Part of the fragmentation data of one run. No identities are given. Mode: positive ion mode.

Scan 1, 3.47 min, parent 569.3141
strong (>30%): 569.314
medium (5-30%): 95.047 107.969 131.089 148.978 167.034 172.100 187.056 196.135 216.109 218.054 221.002 223.013 226.949 247.872 252.851 265.976 277.010 282.873 298.944 323.220 337.117 337.819 339.798 367.866 384.728 391.840 393.227 412.908 495.119 501.722 514.812 524.295 538.814 549.842 566.949

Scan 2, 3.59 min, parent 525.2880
strong (>30%): 525.287
medium (5-30%): 101.064 129.055 168.001 179.055 189.008 199.033 202.899 212.881 225.188 240.087 249.106 273.804 309.986 335.157 343.189 419.832 459.778 462.283 518.499 523.677
weak (<5%): 135.956 202.879 212.087 241.035 252.273 296.850 302.894 347.841 372.743 417.952 426.164 453.153 483.826 513.730 522.622

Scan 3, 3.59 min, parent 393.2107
strong (>30%): 393.209
medium (5-30%): 115.962 116.969 139.002 145.009 149.021 150.009 156.888 158.993 160.996 162.903 172.037 173.019 174.032 184.982 189.125 189.979 196.059 196.949 198.999 229.947 230.858 245.069 249.119 273.837 279.105 309.143 310.161 319.141 327.158 328.084 338.788 347.187 366.925 367.199 391.194

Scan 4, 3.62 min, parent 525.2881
strong (>30%): 525.287
medium (5-30%): 143.001 156.038 158.081 163.012 165.900 169.039 175.114 193.082 203.142 224.973 240.091 251.112 252.980 263.021 289.907 292.206 319.841 323.207 326.821 330.183 330.822 372.801 373.941 382.352 388.817 398.725 425.832 438.817 446.748 465.233 472.796 507.213 510.743 522.385 523.276

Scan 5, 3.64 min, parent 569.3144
strong (>30%): 569.313
medium (5-30%): 57.961 120.986 158.964 170.022 172.095 174.037 191.013 191.093 212.086 213.078 218.856 219.138 255.071 280.901 282.886 293.260 307.160 324.063 328.772 335.827 339.161 366.913 373.253 383.208 394.812 437.024 447.113 448.943 464.161 492.905 521.776 523.171 526.185 545.408 562.060

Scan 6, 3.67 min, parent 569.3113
strong (>30%): 569.313
medium (5-30%): 74.982 100.075 129.100 172.100 192.850 210.183 212.159 227.959 238.949 253.072 261.891 268.107 279.194 284.068 289.105 304.362 329.082 331.242 337.811 344.947 349.797 356.723 356.787 357.206 363.873 365.912 379.144 380.842 390.727 391.753 420.764 447.151 455.275 478.192 485.786

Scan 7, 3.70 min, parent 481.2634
strong (>30%): 481.263
medium (5-30%): 49.898 109.097 141.141 155.996 158.081 172.102 174.990 185.123 207.884 212.142 213.008 219.103 219.872 241.862 242.113 249.106 253.240 274.890 277.060 298.953 307.896 312.852 328.834 329.826 341.798 351.890 371.164 374.911 381.164 388.962 405.209 414.206 430.797 475.667 477.498

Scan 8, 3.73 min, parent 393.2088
strong (>30%): 327.162 329.075 393.208
medium (5-30%): 96.937 130.089 140.002 142.025 149.020 154.967 156.980 158.013 164.921 170.992 173.013 184.986 185.012 189.007 206.114 207.088 209.087 218.950 239.059 249.185 251.843 253.847 267.099 269.107 278.796 293.061 305.126 309.152 311.161 320.200 328.164 329.177 336.345

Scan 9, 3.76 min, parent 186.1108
strong (>30%): 98.961 116.971 118.967 126.966 128.961
medium (5-30%): 82.081 84.081 97.941 99.967 100.955 101.966 102.959 111.952 111.985 113.976 115.898 116.908 117.979 118.943 119.972 120.962 122.086 126.989 127.971 132.957 134.977 136.978 137.963 139.986 140.949 141.999 142.954 146.026 146.986 169.020 171.026

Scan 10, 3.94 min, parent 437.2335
strong (>30%): 437.236
medium (5-30%): 135.118 139.965 158.076 166.090 172.099 184.860 186.901 192.894 193.051 214.042 220.199 221.096 235.036 236.849 250.152 283.951 290.806 293.996 301.053 308.835 322.775 326.803 329.782 333.198 335.328 343.785 346.707 347.800 355.819 389.778 396.857 406.057 416.275 424.745 435.223

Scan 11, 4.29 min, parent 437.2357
strong (>30%): 437.236
medium (5-30%): 130.069 142.006 144.985 170.993 188.109 204.934 215.015 224.932 226.901 232.926 248.898 249.904 253.059 265.863 282.847 283.864 289.139 309.219 311.164 312.885 322.859 339.857 343.995 345.912 347.811 357.885 362.824 363.358 368.728 369.859 372.348 372.816 398.871 413.813 431.131

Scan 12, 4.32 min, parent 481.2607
strong (>30%): 481.261
medium (5-30%): 130.094 156.080 177.076 186.920 198.946 214.915 232.932 233.080 248.898 257.247 269.071 270.926 273.090 278.969 283.154 305.894 311.980 324.404 333.405 335.361 347.340 352.184 360.828 367.706 369.007 385.917 388.820 396.928 401.819 418.915 421.760 441.134 455.992 464.960 470.090

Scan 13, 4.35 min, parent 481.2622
strong (>30%): 481.259
medium (5-30%): 98.983 110.071 136.073 147.113 155.078 170.012 175.080 188.148 191.915 202.891 214.916 240.106 259.026 265.124 270.913 277.132 289.094 308.720 330.808 334.411 341.229 352.236 362.381 369.408 374.249 375.054 389.369 390.323 393.747 396.382 403.142 418.468 437.939 469.814 474.769

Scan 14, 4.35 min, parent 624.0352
strong (>30%): 622.029
medium (5-30%): 477.992 540.005 558.016
weak (<5%): 393.970 413.975 415.974 455.987 624.034

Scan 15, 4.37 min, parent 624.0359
strong (>30%): 622.030
medium (5-30%): 477.989 540.006
weak (<5%): 329.955 331.951 393.970 413.979 415.972 455.988 475.995 558.016

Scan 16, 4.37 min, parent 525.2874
strong (>30%): 525.286
medium (5-30%): 110.073 130.071 171.112 188.917 196.099 196.118 198.898 207.082 214.916 216.103 224.145 233.936 249.967 282.917 294.829 295.187 299.111 310.696 315.169 347.811 348.839 348.983 385.804 398.867 400.990 412.423 415.087 415.148 418.155 445.165 446.248 459.125 496.070 500.231 523.735

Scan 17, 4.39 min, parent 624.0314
strong (>30%): 622.029
medium (5-30%): 393.968 477.989 540.005 558.016
weak (<5%): 331.951 413.975 455.986 475.991 541.008 624.033

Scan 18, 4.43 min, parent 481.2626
strong (>30%): 481.259
medium (5-30%): 130.096 140.985 160.892 169.005 172.093 186.049 199.005 200.074 207.077 208.111 214.921 220.900 223.105 225.893 231.889 232.930 233.879 238.920 264.872 270.832 278.899 325.859 363.264 365.818 366.651 366.993 372.793 378.833 379.304 391.231 393.833 410.931 412.294 427.791 449.251

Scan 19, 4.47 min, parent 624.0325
strong (>30%): 622.029
medium (5-30%): 393.971 477.988 540.006
weak (<5%): 331.954 351.962 413.975 415.973 455.986 475.991 558.015 624.035

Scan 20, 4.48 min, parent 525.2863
strong (>30%): 525.288
medium (5-30%): 44.998 72.925 110.069 186.994 188.915 189.089 214.913 220.907 241.952 271.807 310.304 318.864 338.082 343.255 350.943 360.960 363.400 379.877 381.902 385.131 386.937 400.286 405.313 409.216 413.174 422.172 432.188 437.453 445.942 446.857 463.887 464.337 472.541 507.268 512.195

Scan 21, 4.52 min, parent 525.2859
strong (>30%): 525.285
medium (5-30%): 96.085 97.994 110.105 112.076 130.040 162.875 166.008 172.095 186.111 193.112 198.990 221.144 247.102 260.157 287.058 302.819 319.855 332.219 336.789 358.852 359.183 366.948 370.222 375.223 393.455 393.857 419.078 424.901 442.255 447.227 453.762 462.018 463.083 491.209 503.589

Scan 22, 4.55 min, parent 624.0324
strong (>30%): 622.029
medium (5-30%): 477.987 540.006 558.017
weak (<5%): 331.952 332.934 393.971 413.981 455.987 475.995 622.168 624.036

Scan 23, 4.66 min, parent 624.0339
strong (>30%): 622.029
medium (5-30%): 540.004 558.014
weak (<5%): 289.942 331.953 393.969 413.979 415.970 455.985 477.989 624.038

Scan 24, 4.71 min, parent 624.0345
strong (>30%): 622.028
medium (5-30%): 477.987 540.005 558.015
weak (<5%): 351.961 393.971 415.972 475.989 624.026

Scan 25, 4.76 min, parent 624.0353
strong (>30%): 622.029
medium (5-30%): 477.990 540.003 558.016
weak (<5%): 331.954 351.960 371.969 393.970 455.988 475.992 541.008 624.036

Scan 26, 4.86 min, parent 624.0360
strong (>30%): 622.029
medium (5-30%): 477.989 540.006 558.017
weak (<5%): 331.953 393.971 413.978 415.975 455.988 475.993 624.036

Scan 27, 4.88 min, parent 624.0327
strong (>30%): 622.029
medium (5-30%): 477.989 540.004 558.015
weak (<5%): 351.959 393.968 413.973 455.987 475.995 624.037

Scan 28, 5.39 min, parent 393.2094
strong (>30%): 393.210
medium (5-30%): 110.069 115.091 155.976 181.056 186.999 191.061 192.020 198.111 202.896 210.022 234.990 235.069 236.030 236.052 247.027 254.909 278.119 285.088 287.071 303.183 306.085 311.164 313.211 314.206 316.660 324.314 326.850 327.072 330.082 335.062 346.270 347.186 350.169 361.855 378.939

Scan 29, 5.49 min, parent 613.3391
strong (>30%): 613.338
medium (5-30%): 120.076 121.071 180.121 196.988 197.133 200.150 203.122 244.304 256.123 263.134 268.087 336.961 344.977 373.146 391.344 418.240 426.406 429.193 439.284 463.476 477.076 479.062 487.290 507.415 508.131 509.885 516.337 522.794 546.407 548.160 557.216 561.377 577.284 577.810 608.790

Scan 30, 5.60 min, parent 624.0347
strong (>30%): 622.030
medium (5-30%): 477.991 540.006
weak (<5%): 269.940 393.968 415.971 455.987 475.995 558.011 624.034

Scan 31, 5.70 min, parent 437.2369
strong (>30%): 437.236
medium (5-30%): 95.063 116.069 118.872 129.103 134.071 141.964 159.966 163.002 166.941 184.061 185.008 186.035 211.066 221.029 225.167 226.958 235.112 237.030 243.060 263.002 296.025 301.878 303.091 322.017 324.160 326.153 346.115 353.009 358.897 375.115 385.180 390.221 396.719 415.197 435.267

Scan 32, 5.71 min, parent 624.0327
strong (>30%): 622.029
medium (5-30%): 393.970 540.005
weak (<5%): 331.953 353.954 413.974 415.974 455.989 475.996 477.987 558.017

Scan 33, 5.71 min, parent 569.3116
strong (>30%): 569.311
medium (5-30%): 114.995 129.105 158.083 169.062 172.003 172.102 178.133 179.084 191.076 195.949 214.051 217.127 252.130 267.935 275.118 309.055 339.223 344.970 346.215 351.961 362.037 364.170 365.096 380.028 394.829 408.320 419.237 419.489 419.957 437.864 443.845 448.178 465.306 471.725 551.451

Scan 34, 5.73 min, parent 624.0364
strong (>30%): 622.029
medium (5-30%): 393.969 475.992 477.990 540.005
weak (<5%): 331.953 413.974 455.986 541.008 558.013 624.029

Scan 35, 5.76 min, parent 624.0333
strong (>30%): 622.029
medium (5-30%): 393.969 477.986 540.006
weak (<5%): 351.961 413.981 455.984 475.993 541.008 558.015 624.029

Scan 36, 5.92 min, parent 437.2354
strong (>30%): 437.237
medium (5-30%): 127.089 143.046 144.063 145.100 158.079 164.919 171.076 171.118 172.098 176.102 177.085 179.035 197.036 206.003 210.088 219.065 226.159 233.111 239.070 240.091 244.100 247.034 259.129 267.938 275.134 287.237 295.246 310.896 321.208 336.932 341.200 351.655 385.020 390.225 398.777

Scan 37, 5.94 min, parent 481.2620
strong (>30%): 481.263
medium (5-30%): 99.046 130.087 158.088 165.092 185.012 190.069 200.136 205.016 211.147 212.084 232.892 234.122 236.935 246.026 249.087 266.810 267.076 268.106 271.067 276.914 302.109 313.228 323.202 328.016 340.102 344.785 348.171 361.893 381.875 416.900 430.145 445.858 454.881 467.203 479.272

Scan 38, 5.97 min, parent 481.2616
strong (>30%): 481.262
medium (5-30%): 110.067 123.079 145.100 151.111 172.097 173.107 173.154 175.925 185.044 188.088 192.114 220.884 220.916 229.143 253.866 254.094 267.102 268.029 286.048 291.235 304.033 305.022 308.193 313.921 319.141 321.813 335.153 361.848 375.215 376.984 381.117 388.189 405.789 414.780 417.062

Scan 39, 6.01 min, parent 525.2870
strong (>30%): 525.289
medium (5-30%): 120.004 165.092 170.061 172.095 187.007 199.058 224.000 238.953 240.957 254.031 254.107 259.071 260.927 274.031 288.988 290.917 291.164 295.197 298.108 303.084 311.177 327.228 335.966 340.062 349.377 381.681 393.921 405.289 421.834 428.893 439.830 442.983 443.180 462.160 505.313

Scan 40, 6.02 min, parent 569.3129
strong (>30%): 569.316
medium (5-30%): 107.082 121.032 151.985 167.016 169.098 172.100 189.048 192.006 235.018 248.044 261.036 271.123 292.118 302.973 305.670 311.078 316.126 317.981 331.123 341.229 365.977 368.137 368.190 401.150 411.963 429.198 432.515 451.842 462.313 495.026 503.161 510.159 527.335 563.046 567.286

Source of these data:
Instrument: maXis
Run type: blank
Dataset: Cave Bacteria Metabolic Profiling
Keywords: Cave Bacteria
